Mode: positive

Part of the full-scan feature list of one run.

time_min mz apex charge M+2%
4.28 623.155 6.5e2 - -
4.28 1840.494 3.4e2 1 53
4.28 624.653 2.3e2 - -
4.28 648.115 2.0e2 - -
4.28 1243.306 1.0e2 - -
4.28 698.136 8.5e1 - -
4.28 145.058 3.7e1 - -
4.30 595.197 2.0e4 1 6
4.30 651.125 5.5e1 - -
4.32 449.128 2.5e3 1 -
4.32 565.185 5.0e2 1 -
4.32 1189.380 3.6e2 - -
4.32 741.264 3.3e2 1 -
4.32 692.150 1.8e2 - -
4.32 548.077 9.8e1 - -
4.32 694.145 8.7e1 - -
4.32 721.097 4.6e1 - -
4.35 463.147 1.4e3 1 -
4.35 1899.508 1.6e2 - -
4.35 1131.250 8.9e1 - -
4.35 629.221 8.8e1 - -
4.35 1903.515 8.3e1 - -
4.37 625.208 2.7e4 1 5
4.37 654.166 3.6e2 - -
4.37 1307.329 3.5e2 - -
4.37 727.144 2.8e2 1 -
4.37 678.126 1.6e2 - -
4.39 287.069 1.4e3 - -
4.39 1291.313 2.7e2 - -
4.39 1295.304 5.4e1 - -
4.39 519.074 5.4e1 - -
4.40 449.130 1.9e3 1 -
4.40 544.293 8.1e2 - -
4.40 1277.300 6.7e2 - -
4.40 288.075 6.4e2 - -
4.40 667.119 6.2e2 - -
4.40 669.115 2.8e2 1 -
4.40 953.175 2.3e2 - -
4.40 746.355 1.9e2 - -
4.40 1274.296 1.4e2 1 -
